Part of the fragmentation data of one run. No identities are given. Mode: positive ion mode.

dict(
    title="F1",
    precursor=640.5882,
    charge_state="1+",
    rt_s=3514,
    Mz=np.array([283.1855, 284.2238, 285.1700, 307.3260, 308.3071, 311.2519, 312.2654, 313.2256, 327.2438, 328.3038, 329.4005, 339.3129, 357.3743, 375.3066, 384.0519, 559.4877, 577.4944, 595.5013, 605.5941, 621.6870, 622.6096, 623.5554]),
    rel=np.array([905, 712, 652, 127, 53, 814, 999, 225, 33, 34, 46, 105, 45, 42, 39, 43, 243, 146, 31, 111, 135, 64])
)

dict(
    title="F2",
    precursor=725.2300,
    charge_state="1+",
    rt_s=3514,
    Mz=np.array([95.0852, 109.1009, 120.9654, 134.0602, 146.9810, 164.0072, 184.0729, 279.2668, 370.7551, 386.2375, 441.2420, 469.9025, 510.4840, 542.4917, 568.3315, 579.5310, 600.5630, 601.5107, 602.6313, 605.0898, 681.4797, 682.4836]),
    rel=np.array([50, 36, 178, 34, 999, 204, 75, 78, 30, 54, 61, 35, 30, 93, 36, 290, 108, 231, 33, 33, 74, 83])
)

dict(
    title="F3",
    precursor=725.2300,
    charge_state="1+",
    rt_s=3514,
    Mz=np.array([361.3211, 362.2599, 364.2270, 365.2031, 451.3647, 577.5785, 578.5543, 579.5472, 600.6346, 601.5575, 602.5747, 605.5426, 624.4297, 627.5413, 661.5487, 666.5282, 679.4563, 680.4884, 681.5767, 682.5413, 706.6392, 707.6039]),
    rel=np.array([85, 87, 311, 163, 30, 55, 41, 119, 186, 999, 43, 24, 72, 114, 27, 136, 64, 115, 373, 172, 65, 82])
)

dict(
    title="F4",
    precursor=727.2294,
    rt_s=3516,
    Mz=np.array([163.9895, 363.4448, 364.3146, 365.3147, 414.4098, 453.2584, 487.4111, 586.6583, 601.6566, 602.6011, 603.5735, 607.6792, 626.3390, 628.5914, 629.6027, 667.6130, 668.6439, 682.4630, 683.5684, 684.6288, 708.6334, 709.7347]),
    rel=np.array([85, 96, 396, 228, 132, 80, 72, 148, 141, 981, 404, 147, 87, 114, 538, 127, 102, 387, 999, 571, 222, 438])
)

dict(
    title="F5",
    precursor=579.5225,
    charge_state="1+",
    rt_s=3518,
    Mz=np.array([123.0433, 135.0411, 137.0387, 151.0586, 165.0826, 239.1771, 240.1710, 241.2316, 247.1701, 248.2527, 249.1740, 265.2035, 266.2115, 267.1928, 313.2654, 314.2523, 315.3090, 321.2525, 322.2721, 323.2512, 504.4619, 505.4611]),
    rel=np.array([82, 127, 71, 88, 74, 413, 446, 121, 209, 241, 76, 827, 999, 346, 110, 191, 117, 122, 197, 92, 72, 117])
)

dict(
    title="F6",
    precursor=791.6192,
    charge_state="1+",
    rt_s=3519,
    Mz=np.array([124.9993, 184.0724, 185.0761, 186.0768, 187.0803]),
    rel=np.array([36, 999, 299, 215, 23])
)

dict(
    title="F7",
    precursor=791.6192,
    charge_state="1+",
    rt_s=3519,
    Mz=np.array([183.9901, 184.9756, 185.9717, 187.0108, 526.4707, 649.6270, 650.5752, 731.5013, 747.5585, 748.5627, 772.7645, 773.6432]),
    rel=np.array([999, 345, 195, 21, 20, 62, 84, 33, 68, 146, 21, 33])
)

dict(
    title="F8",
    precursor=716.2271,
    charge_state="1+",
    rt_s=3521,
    Mz=np.array([184.0454, 284.3397, 310.3647, 339.3215, 353.4059, 364.3501, 371.3876, 378.2903, 404.4091, 575.5977, 597.1610, 609.4523, 627.4379, 653.6644, 656.7035, 657.6073, 669.8075, 672.6863, 679.8196, 697.7743, 698.6248, 699.6556]),
    rel=np.array([188, 61, 38, 221, 139, 306, 48, 999, 37, 364, 38, 151, 72, 77, 39, 74, 34, 33, 41, 211, 370, 87])
)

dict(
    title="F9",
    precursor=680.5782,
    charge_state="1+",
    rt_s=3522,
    Mz=np.array([380.3713, 381.3090, 382.2861, 383.2822, 407.3277, 408.3063, 409.3534, 539.4083, 573.4808, 574.5470, 575.5342, 599.6146, 603.6473, 617.5040, 620.5488, 624.4263, 634.7585, 635.6306, 645.6493, 661.8258, 662.5651, 663.5993]),
    rel=np.array([46, 202, 316, 266, 202, 411, 377, 38, 67, 237, 999, 62, 110, 138, 54, 111, 59, 118, 124, 63, 597, 933])
)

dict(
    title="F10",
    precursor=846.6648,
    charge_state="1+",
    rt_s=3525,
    Mz=np.array([184.0318, 547.5234, 562.4028, 564.2715, 575.6080, 590.5315, 661.6622, 663.6191, 705.6779, 723.6692, 730.0118, 783.8151, 786.7244, 787.6761, 788.6525, 801.8456, 803.6174, 804.6113, 810.9326, 811.8787, 828.7198, 829.8301]),
    rel=np.array([204, 68, 47, 55, 43, 42, 629, 43, 999, 143, 35, 128, 154, 341, 119, 99, 851, 44, 67, 37, 270, 68])
)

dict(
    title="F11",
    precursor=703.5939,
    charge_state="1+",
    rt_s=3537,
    Mz=np.array([95.0853, 184.0723, 266.2823, 267.2831, 313.2726, 314.2735, 339.2879, 340.2910, 364.2588, 365.2606]),
    rel=np.array([21, 999, 28, 21, 42, 30, 236, 277, 40, 33])
)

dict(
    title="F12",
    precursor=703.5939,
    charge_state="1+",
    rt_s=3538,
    Mz=np.array([183.9986, 313.3083, 339.2766, 340.2473, 364.2371, 365.2398, 365.9134, 390.3270, 391.2835, 392.2314, 393.3217, 605.6207, 643.6459, 685.5990, 686.5435]),
    rel=np.array([390, 44, 320, 294, 999, 926, 44, 173, 164, 22, 20, 37, 85, 519, 36])
)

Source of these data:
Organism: Mus musculus
Acquired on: LTQ Orbitrap Velos Pro
Method: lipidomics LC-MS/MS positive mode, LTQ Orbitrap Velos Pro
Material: lung
Time: 2 days
Title: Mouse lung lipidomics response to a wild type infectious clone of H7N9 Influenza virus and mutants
